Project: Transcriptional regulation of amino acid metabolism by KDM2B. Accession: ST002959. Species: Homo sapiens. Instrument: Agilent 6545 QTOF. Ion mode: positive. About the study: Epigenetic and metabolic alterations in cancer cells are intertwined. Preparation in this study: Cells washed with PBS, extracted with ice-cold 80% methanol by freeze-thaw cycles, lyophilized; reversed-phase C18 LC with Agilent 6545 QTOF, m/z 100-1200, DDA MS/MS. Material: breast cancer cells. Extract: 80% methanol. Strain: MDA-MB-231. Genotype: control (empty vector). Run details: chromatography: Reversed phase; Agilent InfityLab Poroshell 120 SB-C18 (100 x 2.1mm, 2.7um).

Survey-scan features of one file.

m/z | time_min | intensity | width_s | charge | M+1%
317.2427 | 11.90 | 1.6e5 | 5 | - | -
259.1895 | 11.90 | 1.6e5 | 5 | - | -
229.1427 | 11.91 | 3.4e5 | 7 | - | -
167.0223 | 11.91 | 2.5e5 | 232 | - | -
178.1221 | 11.92 | 1.6e5 | 5 | - | -
391.2694 | 11.93 | 1.2e6 | 4 | 1 | 19
374.2432 | 11.93 | 8.1e5 | 4 | 1 | 26
201.1481 | 11.93 | 3.5e5 | 6 | - | -
288.2162 | 11.93 | 2.7e5 | 14 | - | -
235.1683 | 11.93 | 1.8e5 | 32 | - | -
589.7758 | 11.94 | 9.5e5 | 5 | 2 | 64
163.0751 | 11.94 | 4.3e5 | 6 | 1 | 12
215.1636 | 11.94 | 2.4e5 | 5 | - | -
598.2892 | 11.94 | 2.2e5 | 5 | 2 | 79
419.7710 | 11.94 | 2.1e5 | 4 | - | -
837.5294 | 11.96 | 2.0e5 | 4 | 1 | 53
132.9578 | 11.98 | 5.9e5 | 5 | - | -
260.1845 | 11.98 | 2.8e5 | 6 | - | -
213.1955 | 11.99 | 2.7e5 | 5 | - | -
169.0856 | 11.99 | 2.3e5 | 34 | - | -
360.2374 | 11.99 | 2.0e5 | 95 | 1 | 24
295.1641 | 12.00 | 1.6e6 | 4 | 1 | 15
331.2042 | 12.00 | 4.8e5 | 6 | - | -
340.2217 | 12.00 | 2.9e5 | 4 | - | -
522.2546 | 12.00 | 2.7e5 | 5 | 1 | 29
157.1331 | 12.00 | 1.9e5 | 42 | - | -
231.1486 | 12.00 | 1.9e5 | 4 | - | -
191.1062 | 12.04 | 3.0e5 | 4 | - | -
135.0800 | 12.05 | 1.2e6 | 6 | - | -
107.0491 | 12.05 | 1.0e6 | 5 | - | -
483.2199 | 12.05 | 4.6e5 | 4 | 1 | 26
822.8008 | 12.05 | 3.9e5 | 5 | 3 | 130
996.5327 | 12.06 | 2.2e5 | 4 | - | -
996.3321 | 12.06 | 2.1e5 | 5 | - | -
214.1793 | 12.07 | 1.0e6 | 6 | 1 | 14
253.1064 | 12.07 | 6.4e5 | 5 | 1 | 14
259.2372 | 12.07 | 2.1e5 | 5 | - | -
239.1272 | 12.09 | 6.2e5 | 13 | 1 | 15
716.4565 | 12.09 | 3.2e5 | 4 | 1 | 46
284.1848 | 12.09 | 3.0e5 | 8 | - | -
614.5621 | 12.09 | 1.6e5 | 5 | - | -
648.7838 | 12.10 | 1.7e5 | 6 | - | -
197.1644 | 12.13 | 8.5e5 | 6 | 1 | 12
278.1957 | 12.13 | 1.8e5 | 6 | - | -
261.1686 | 12.14 | 1.9e5 | 4 | - | -
289.1633 | 12.14 | 1.8e5 | 5 | - | -
223.0957 | 12.16 | 1.3e6 | 5 | 1 | 13
306.1904 | 12.16 | 5.1e5 | 5 | 1 | 16
186.2212 | 12.16 | 3.3e5 | 5 | - | -
334.2218 | 12.16 | 2.3e5 | 6 | 1 | 28
276.1797 | 12.16 | 1.9e5 | 13 | - | -
217.1219 | 12.17 | 3.1e5 | 4 | - | -
157.1219 | 12.19 | 5.3e5 | 6 | - | -
203.1271 | 12.19 | 5.3e5 | 5 | - | -
139.1114 | 12.19 | 5.2e5 | 7 | 1 | 9
220.1535 | 12.19 | 2.2e5 | 6 | - | -
179.0633 | 12.20 | 9.6e5 | 93 | - | -
94.0654 | 12.22 | 2.0e5 | 231 | - | -
261.2526 | 12.23 | 8.6e5 | 4 | - | -
202.2159 | 12.23 | 7.3e5 | 4 | - | -
198.1846 | 12.23 | 3.8e5 | 4 | - | -
191.1639 | 12.24 | 1.6e6 | 5 | - | -
192.1377 | 12.24 | 1.2e6 | 5 | 1 | 12
236.2211 | 12.24 | 6.8e5 | 5 | - | -
257.1737 | 12.24 | 4.8e5 | 6 | - | -
208.1903 | 12.24 | 2.9e5 | 5 | - | -
158.0122 | 12.25 | 9.0e5 | 300 | - | -
288.2165 | 12.25 | 4.3e5 | 4 | 1 | 18
243.1582 | 12.25 | 3.8e5 | 5 | - | -
274.2004 | 12.25 | 3.2e5 | 6 | - | -
114.0550 | 12.25 | 2.6e5 | 27 | - | -
384.2950 | 12.25 | 2.5e5 | 11 | 1 | 25
776.4184 | 12.25 | 1.9e5 | 4 | 2 | 89
235.1681 | 12.25 | 1.8e5 | 23 | - | -
213.1955 | 12.26 | 8.6e5 | 5 | - | -
183.1488 | 12.26 | 3.1e5 | 6 | - | -
229.1426 | 12.27 | 1.7e5 | 11 | - | -
270.2169 | 12.29 | 2.1e5 | 6 | - | -
268.1538 | 12.30 | 1.6e6 | 4 | 1 | 15
181.0488 | 12.30 | 1.2e6 | 4 | - | -
163.0385 | 12.30 | 9.7e5 | 4 | - | -
125.9861 | 12.30 | 3.9e5 | 321 | - | -
251.1274 | 12.32 | 1.4e6 | 5 | 1 | 17
262.2366 | 12.32 | 5.0e5 | 5 | 1 | 17
114.0914 | 12.32 | 2.8e5 | 11 | - | -
296.1852 | 12.32 | 2.3e5 | 5 | - | -
233.1167 | 12.33 | 3.1e5 | 5 | - | -
132.9579 | 12.34 | 6.4e5 | 13 | - | -
234.1693 | 12.36 | 9.4e5 | 4 | - | -
245.1737 | 12.36 | 7.9e5 | 4 | - | -
217.1431 | 12.36 | 4.4e5 | 4 | - | -
231.1585 | 12.36 | 4.0e5 | 4 | - | -
326.1591 | 12.36 | 2.8e5 | 5 | - | -
153.1269 | 12.36 | 1.9e5 | 9 | - | -
134.9963 | 12.37 | 3.5e5 | 14 | - | -
290.1955 | 12.37 | 2.7e5 | 9 | - | -
269.1740 | 12.37 | 1.6e5 | 6 | - | -
718.9038 | 12.38 | 8.8e5 | 4 | 2 | 79
169.1218 | 12.38 | 5.5e5 | 6 | - | -
420.1281 | 12.39 | 5.3e5 | 4 | 1 | 20
257.2216 | 12.43 | 3.7e5 | 5 | - | -
197.1645 | 12.45 | 8.3e5 | 6 | 1 | 11
240.1590 | 12.46 | 1.6e6 | 5 | - | -
475.2062 | 12.46 | 1.4e6 | 11 | - | -
492.2327 | 12.46 | 6.7e5 | 9 | 1 | 23
520.2647 | 12.46 | 4.0e5 | 11 | 1 | 32
249.1476 | 12.47 | 3.3e5 | 6 | - | -
304.2107 | 12.47 | 1.8e5 | 68 | - | -
260.2213 | 12.49 | 4.0e5 | 5 | 1 | 16
229.1791 | 12.49 | 3.9e5 | 6 | - | -
332.2244 | 12.49 | 3.8e5 | 4 | 2 | 38
151.1478 | 12.49 | 3.3e5 | 5 | - | -
215.1637 | 12.49 | 3.1e5 | 11 | - | -
533.3258 | 12.50 | 5.6e5 | 4 | 1 | 34
476.2101 | 12.50 | 3.3e5 | 11 | - | -
277.2478 | 12.52 | 4.7e5 | 4 | - | -
184.1692 | 12.52 | 2.3e5 | 4 | - | -
324.1904 | 12.53 | 4.8e5 | 4 | - | -
307.1646 | 12.53 | 2.6e5 | 3 | - | -
352.2224 | 12.53 | 1.8e5 | 5 | - | -
228.1949 | 12.55 | 3.4e5 | 5 | - | -
235.1324 | 12.56 | 1.7e6 | 7 | - | -
298.2006 | 12.56 | 2.4e5 | 4 | - | -
200.1641 | 12.56 | 1.6e5 | 8 | - | -
270.1694 | 12.57 | 1.7e6 | 4 | 1 | 16
195.1012 | 12.58 | 6.3e5 | 5 | 1 | 10
183.1376 | 12.58 | 4.2e5 | 7 | - | -
436.2535 | 12.59 | 2.9e5 | 6 | 1 | 20
307.0956 | 12.60 | 1.3e6 | 4 | 1 | 22
323.1588 | 12.62 | 3.0e5 | 5 | - | -
793.5045 | 12.64 | 2.2e5 | 4 | 1 | 47
466.1996 | 12.64 | 2.2e5 | 4 | 1 | 26
153.1269 | 12.64 | 2.0e5 | 23 | - | -
381.2425 | 12.65 | 1.1e6 | 5 | 2 | 39
441.7978 | 12.65 | 2.9e5 | 5 | 2 | 59
253.1066 | 12.65 | 2.7e5 | 5 | - | -
430.2599 | 12.66 | 4.8e5 | 4 | 2 | 46
296.1852 | 12.67 | 8.4e5 | 5 | 1 | 18
265.1032 | 12.69 | 4.5e5 | 6 | 1 | 12
249.1475 | 12.69 | 2.9e5 | 7 | - | -
185.1533 | 12.71 | 3.3e5 | 17 | - | -
134.9963 | 12.71 | 3.2e5 | 8 | - | -
197.1644 | 12.73 | 1.2e6 | 6 | 1 | 11
300.2156 | 12.76 | 9.6e5 | 5 | 1 | 16
270.2053 | 12.77 | 1.8e5 | 5 | - | -
195.1375 | 12.77 | 1.8e5 | 14 | - | -
186.1484 | 12.79 | 1.7e5 | 5 | - | -
203.2115 | 12.80 | 1.3e6 | 5 | 1 | 14
315.2995 | 12.80 | 3.2e5 | 4 | - | -
508.1922 | 12.80 | 3.0e5 | 8 | 1 | 30
290.1955 | 12.80 | 1.7e5 | 3 | - | -
217.1428 | 12.83 | 2.1e5 | 5 | - | -
299.1611 | 12.83 | 1.8e5 | 7 | - | -
267.2676 | 12.83 | 1.6e5 | 152 | - | -
211.1798 | 12.84 | 6.7e5 | 7 | 1 | 14
114.0550 | 12.84 | 3.1e5 | 38 | - | -
255.1945 | 12.84 | 2.9e5 | 4 | - | -
231.1586 | 12.84 | 2.5e5 | 5 | - | -
144.0652 | 12.84 | 2.0e5 | 320 | - | -
419.3149 | 12.85 | 1.4e6 | 8 | 1 | 29
133.0791 | 12.85 | 1.3e6 | 170 | - | -
399.1284 | 12.85 | 2.5e5 | 38 | - | -
89.0793 | 12.85 | 2.3e5 | 20 | - | -
479.3579 | 12.85 | 2.2e5 | 5 | - | -
283.2623 | 12.85 | 1.8e5 | 178 | - | -
500.1845 | 12.85 | 1.6e5 | 4 | - | -
200.1641 | 12.86 | 4.9e5 | 6 | - | -
414.2114 | 12.86 | 1.8e5 | 4 | - | -
139.1114 | 12.86 | 1.6e5 | 19 | - | -
372.2365 | 12.86 | 1.6e5 | 6 | - | -
163.1479 | 12.87 | 6.3e5 | 4 | 1 | 15
181.1583 | 12.87 | 5.7e5 | 5 | 1 | 15
135.0801 | 12.87 | 3.2e5 | 11 | - | -
398.8776 | 12.87 | 2.9e5 | 90 | - | -
121.1011 | 12.87 | 2.1e5 | 32 | - | -
706.4410 | 12.87 | 2.1e5 | 4 | 2 | 45
314.1626 | 12.87 | 2.0e5 | 5 | - | -
176.0930 | 12.87 | 1.8e5 | 26 | - | -
240.1955 | 12.88 | 1.6e6 | 4 | - | -
331.2577 | 12.88 | 1.6e6 | 4 | 1 | 15
273.2055 | 12.88 | 1.5e6 | 4 | 1 | 17
180.1742 | 12.88 | 1.4e6 | 4 | - | -
317.2791 | 12.88 | 1.0e6 | 4 | - | -
287.2321 | 12.88 | 8.4e5 | 4 | - | -
330.1356 | 12.88 | 3.6e5 | 4 | 1 | 21
209.1532 | 12.88 | 3.1e5 | 6 | - | -
275.2321 | 12.88 | 2.9e5 | 5 | - | -
97.0650 | 12.88 | 2.8e5 | 408 | - | -
343.2943 | 12.88 | 2.5e5 | 3 | - | -
124.1120 | 12.88 | 2.5e5 | 3 | - | -
173.1323 | 12.88 | 2.4e5 | 3 | - | -
303.2634 | 12.88 | 2.2e5 | 5 | - | -
138.1274 | 12.88 | 2.2e5 | 4 | - | -
282.1459 | 12.88 | 1.8e5 | 4 | - | -
823.5143 | 12.90 | 6.0e5 | 5 | 1 | 47
213.1840 | 12.90 | 1.7e5 | 6 | - | -
349.2107 | 12.93 | 7.3e5 | 4 | 1 | 23
366.2373 | 12.93 | 4.0e5 | 4 | 2 | 29
679.4355 | 12.93 | 2.7e5 | 3 | - | -
438.2457 | 12.93 | 2.1e5 | 4 | - | -
